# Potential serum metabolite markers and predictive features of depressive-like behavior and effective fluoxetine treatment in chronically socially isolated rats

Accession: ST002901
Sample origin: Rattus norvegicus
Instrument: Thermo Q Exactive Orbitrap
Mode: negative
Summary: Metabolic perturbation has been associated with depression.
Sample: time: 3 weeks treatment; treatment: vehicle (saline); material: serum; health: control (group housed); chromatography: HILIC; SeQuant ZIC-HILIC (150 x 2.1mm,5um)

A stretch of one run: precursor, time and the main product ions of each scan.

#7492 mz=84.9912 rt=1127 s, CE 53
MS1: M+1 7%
Mass	84.9912	64.7319	57.6002
Intensity	100	49	36

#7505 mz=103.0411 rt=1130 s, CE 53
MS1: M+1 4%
Mass	59.0137	103.0414	73.0294	57.0344
Intensity	100	57	35	31

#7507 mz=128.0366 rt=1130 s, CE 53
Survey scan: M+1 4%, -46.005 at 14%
Mass	128.0373	101.5960	71.8052	110.2827	55.0335	54.9427
Intensity	100	75	64	62	53	50

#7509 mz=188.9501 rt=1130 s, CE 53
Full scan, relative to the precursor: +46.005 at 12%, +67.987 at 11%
Mass	144.9602	113.6578	94.2077	68.3105	65.2299	60.7492	89.7233
Intensity	100	80	75	73	72	71	70

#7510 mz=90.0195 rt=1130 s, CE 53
Mass	76.8615	85.8813	54.1507	52.3370
Intensity	100	100	90	89

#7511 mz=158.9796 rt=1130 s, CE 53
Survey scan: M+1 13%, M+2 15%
Mass	102.9902	70.9404	91.9749	65.9461	59.0279
Intensity	100	52	49	48	44

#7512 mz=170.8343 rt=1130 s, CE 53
Mass	86.2985	96.2803	98.8901	52.9525
Intensity	100	88	87	81

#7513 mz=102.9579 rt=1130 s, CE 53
Mass	59.0136	73.0296	57.0344
Intensity	100	32	26

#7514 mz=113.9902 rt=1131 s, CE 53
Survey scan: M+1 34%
Mass	80.9901	64.1071	58.6464	55.0754	50.1166	53.7515
Intensity	100	97	91	84	81	76

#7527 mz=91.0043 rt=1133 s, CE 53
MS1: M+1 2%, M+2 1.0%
Mass	82.3963	64.8175	86.1486	66.4502	59.5032	59.2328	60.5208	51.5708
Intensity	100	97	95	91	81	79	78	72

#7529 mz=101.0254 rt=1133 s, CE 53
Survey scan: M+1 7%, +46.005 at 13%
Mass	73.0296	91.9744	51.5307	89.8806	60.2870
Intensity	100	72	65	63	57

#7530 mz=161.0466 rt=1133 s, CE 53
Mass	73.0296	59.0137	82.9545	64.0160	135.8695	50.9775
Intensity	100	89	83	73	72	60

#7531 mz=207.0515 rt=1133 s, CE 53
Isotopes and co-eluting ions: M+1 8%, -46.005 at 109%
Mass	81.7481	144.1977	124.3145	102.2335	103.0363	77.3287	101.5824	71.8152	59.4527
Intensity	100	96	96	93	91	86	85	83	78

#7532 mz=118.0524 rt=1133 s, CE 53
Mass	74.0249	64.4311	51.1678
Intensity	100	79	76

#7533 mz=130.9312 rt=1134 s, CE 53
Mass	96.6767	81.2334	120.2187	52.3224	61.7073	54.4905
Intensity	100	96	96	96	90	76

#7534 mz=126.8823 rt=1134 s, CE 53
Mass	82.9465	115.5104	81.5821	113.2509	67.5925	69.4887	54.5026	84.0365
Intensity	100	22	21	20	19	18	17	17

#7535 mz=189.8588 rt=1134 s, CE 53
Mass	137.8820	58.0688	63.0107	113.0743
Intensity	100	78	77	77

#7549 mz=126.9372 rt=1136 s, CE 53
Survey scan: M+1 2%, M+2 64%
Mass	82.9466	100.7457	90.6865	83.7892	103.8104	79.2777	55.4521	61.0878	55.2553
Intensity	100	32	32	28	28	26	26	23	22

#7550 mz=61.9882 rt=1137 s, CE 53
Mass	61.9883
Intensity	100

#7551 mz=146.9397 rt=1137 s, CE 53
Mass	61.9883	89.0250	58.0740	67.0096
Intensity	100	7	5	5

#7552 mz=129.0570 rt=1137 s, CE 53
Mass	84.9438	129.0570	86.3055	118.9408	84.5622	58.1763	82.5612	56.8460
Intensity	100	47	37	34	32	32	32	27

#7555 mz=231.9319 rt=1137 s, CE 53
Mass	171.2243	103.3951	177.5921	119.4895	219.3116	92.7996	52.5701	66.6360	53.0135	50.8040
Intensity	100	97	97	95	94	92	86	80	77	73

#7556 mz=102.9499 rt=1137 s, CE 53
Mass	59.0137	73.0297	57.0344
Intensity	100	40	33

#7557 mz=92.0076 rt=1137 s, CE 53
Mass	69.9835	54.6899	59.4805	59.4648
Intensity	100	91	87	83

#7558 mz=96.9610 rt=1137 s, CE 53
Mass	96.9610	78.9594	79.9579	57.9730
Intensity	100	66	23	8

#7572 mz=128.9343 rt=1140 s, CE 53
Mass	84.9437	123.7389	68.4533	59.6393	113.3381	86.1180	79.7223
Intensity	100	19	18	18	17	16	15

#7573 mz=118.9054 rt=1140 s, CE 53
Mass	116.8796	52.9913	91.2741	103.4201	87.6357	51.4972
Intensity	100	95	93	87	84	73

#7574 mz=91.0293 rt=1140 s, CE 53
Mass	91.0297
Intensity	100

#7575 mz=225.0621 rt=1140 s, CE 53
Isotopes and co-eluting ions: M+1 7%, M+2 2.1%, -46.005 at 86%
Mass	122.5968	94.0570	76.6720	95.3751	72.4637	113.5325	52.9871	65.8388	97.5990	68.8927
Intensity	100	95	92	92	91	91	83	83	80	79

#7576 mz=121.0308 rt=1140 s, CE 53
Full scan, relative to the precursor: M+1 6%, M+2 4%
Mass	121.0310	60.9394	58.0623
Intensity	100	10	8
